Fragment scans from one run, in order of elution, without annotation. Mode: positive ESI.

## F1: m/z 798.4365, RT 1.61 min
strong (>30%): 184.0733
medium (5-30%): 86.0970 798.4437
weak (<5%): 104.1074 125.0001 185.0775

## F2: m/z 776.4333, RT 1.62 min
strong (>30%): 184.0734 776.4327
medium (5-30%): 86.0970
weak (<5%): 60.0816 104.1074 125.0000 593.3774

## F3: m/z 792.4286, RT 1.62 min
strong (>30%): 184.0734
medium (5-30%): 86.0970 792.4304
weak (<5%): 60.0817 104.1074 124.9999

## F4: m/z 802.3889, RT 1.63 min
strong (>30%): 184.0734
medium (5-30%): 71.0178 86.0970 802.3877
weak (<5%): 60.0817 104.1073 125.0000

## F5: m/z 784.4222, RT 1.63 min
strong (>30%): 184.0734
medium (5-30%): 86.0970
weak (<5%): 60.0811 104.1075 125.0001

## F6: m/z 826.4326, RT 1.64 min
strong (>30%): 184.0734
medium (5-30%): 86.0971
weak (<5%): 60.0813 104.1071 125.0001

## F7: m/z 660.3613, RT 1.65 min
strong (>30%): 184.0733 660.3658
medium (5-30%): 86.0970
weak (<5%): 104.1075 125.0003 477.2950

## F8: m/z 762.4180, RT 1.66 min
strong (>30%): 184.0734 762.4184
medium (5-30%): 86.0971 125.0001 353.2300 579.3503
weak (<5%): 104.1073 146.9815 185.0767 227.1280

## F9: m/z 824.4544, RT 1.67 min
strong (>30%): 184.0734
medium (5-30%): 86.0971 824.4486
weak (<5%): 60.0812 104.1074 125.0000

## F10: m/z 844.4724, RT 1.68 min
strong (>30%): 184.0734 844.4718
medium (5-30%): 86.0971
weak (<5%): 72.0809 104.1074 124.9998 661.4059

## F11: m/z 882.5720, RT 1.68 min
strong (>30%): 184.0733 882.5774
medium (5-30%): 86.0971
weak (<5%): 104.1076 125.0000

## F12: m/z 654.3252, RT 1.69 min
strong (>30%): 184.0734 654.3240
medium (5-30%): 86.0971
weak (<5%): 104.1073 125.0001 185.0763

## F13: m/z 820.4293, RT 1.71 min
strong (>30%): 184.0733 820.4355
medium (5-30%): 86.0970 125.0003
weak (<5%): 104.1074 637.3719

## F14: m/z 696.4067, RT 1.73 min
strong (>30%): 184.0733
medium (5-30%): 86.0970 185.0769 696.4056
weak (<5%): 104.1076 125.0004

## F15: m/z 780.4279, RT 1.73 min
strong (>30%): 184.0734
medium (5-30%): 86.0970 780.4335
weak (<5%): 60.0817 104.1072 125.0001 185.0769

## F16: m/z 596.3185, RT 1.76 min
strong (>30%): 184.0733 596.3192
medium (5-30%): 86.0970
weak (<5%): 60.0816 71.9287 104.1074 125.0001 413.2633

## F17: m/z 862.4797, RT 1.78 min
strong (>30%): 184.0733 862.4827
medium (5-30%): 86.0970
weak (<5%): 104.1075 125.0004

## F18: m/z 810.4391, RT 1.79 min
strong (>30%): 184.0733
medium (5-30%): 86.0970 810.4408
weak (<5%): 60.0816 104.1073 125.0000

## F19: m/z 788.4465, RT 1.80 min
strong (>30%): 184.0733 788.4373
medium (5-30%): 86.0970 605.3838
weak (<5%): 60.0813 104.1070 125.0000 185.0764

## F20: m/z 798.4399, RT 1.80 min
strong (>30%): 184.0733
medium (5-30%): 86.0970 798.4410
weak (<5%): 60.0813 104.1072 124.9999 185.0768

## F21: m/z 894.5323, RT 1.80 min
strong (>30%): 184.0733
medium (5-30%): 86.0971 894.5350
weak (<5%): 104.1071 125.0001 876.5239

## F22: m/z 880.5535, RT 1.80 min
strong (>30%): 184.0733 880.5611
medium (5-30%): 86.0971
weak (<5%): 104.1067 124.9993 862.5487

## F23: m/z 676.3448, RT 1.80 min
strong (>30%): 184.0734
medium (5-30%): 86.0970 676.3530
weak (<5%): 125.0000

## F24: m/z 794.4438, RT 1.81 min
strong (>30%): 184.0734
medium (5-30%): 86.0970 794.4445
weak (<5%): 60.0817 104.1074 125.0000

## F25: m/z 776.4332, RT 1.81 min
strong (>30%): 184.0733
medium (5-30%): 86.0970 125.0000 776.4325
weak (<5%): 60.0816 104.1073 758.4241

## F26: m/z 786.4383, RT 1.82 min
strong (>30%): 184.0734
medium (5-30%): 86.0970 786.4332
weak (<5%): 60.0813 104.1071 125.0000 185.0767

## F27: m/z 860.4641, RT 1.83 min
strong (>30%): 184.0734
medium (5-30%): 86.0970 860.4702
weak (<5%): 104.1073 124.9999

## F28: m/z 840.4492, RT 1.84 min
strong (>30%): 184.0734
medium (5-30%): 71.0147 86.0971 840.4486
weak (<5%): 71.0191 125.0001

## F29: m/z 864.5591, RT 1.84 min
strong (>30%): 184.0734
medium (5-30%): 86.0970
weak (<5%): 104.1075 125.0003 846.5453

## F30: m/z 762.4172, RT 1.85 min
strong (>30%): 184.0734 762.4173
medium (5-30%): 86.0970 353.2298 579.3510
weak (<5%): 104.1071 124.9998 146.9817 185.0767 227.1281

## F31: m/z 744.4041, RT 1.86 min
strong (>30%): 184.0733 744.4102
medium (5-30%): 86.0970 335.2194 561.3383
weak (<5%): 60.0813 125.0001 146.9815 185.0767 186.0779 227.1276

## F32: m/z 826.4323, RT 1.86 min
strong (>30%): 184.0733
medium (5-30%): 86.0970
weak (<5%): 72.0509 104.1072 124.9999

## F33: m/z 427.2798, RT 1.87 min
strong (>30%): 239.1389 427.2783
medium (5-30%): 69.0455 241.1547 367.2589 395.2538
weak (<5%): 69.0706 71.0864 95.0859 184.0734 255.1701

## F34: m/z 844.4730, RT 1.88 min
strong (>30%): 184.0733 844.4696
medium (5-30%): 86.0970
weak (<5%): 104.1075 125.0006 661.4063

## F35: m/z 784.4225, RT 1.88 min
strong (>30%): 184.0734
medium (5-30%): 86.0970
weak (<5%): 60.0813 104.1072 125.0000 185.0773

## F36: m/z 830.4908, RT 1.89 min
strong (>30%): 184.0733
medium (5-30%): 86.0970
weak (<5%): 104.1077

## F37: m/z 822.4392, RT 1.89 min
strong (>30%): 184.0734
medium (5-30%): 86.0970 822.4431
weak (<5%): 104.1075 125.0005

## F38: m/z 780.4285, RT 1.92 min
strong (>30%): 184.0733
medium (5-30%): 86.0970 780.4337
weak (<5%): 60.0816 104.1074 125.0000 185.0769

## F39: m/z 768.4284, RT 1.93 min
strong (>30%): 184.0733
medium (5-30%): 86.0970 768.4310
weak (<5%): 104.1073 124.9998

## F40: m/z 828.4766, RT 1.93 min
strong (>30%): 184.0733
medium (5-30%): 86.0970
weak (<5%): 104.1072 124.9998 185.0768 645.4099

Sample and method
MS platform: Q Exactive
Method: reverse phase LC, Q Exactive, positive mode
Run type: standard
Material: lipid standard mix
Data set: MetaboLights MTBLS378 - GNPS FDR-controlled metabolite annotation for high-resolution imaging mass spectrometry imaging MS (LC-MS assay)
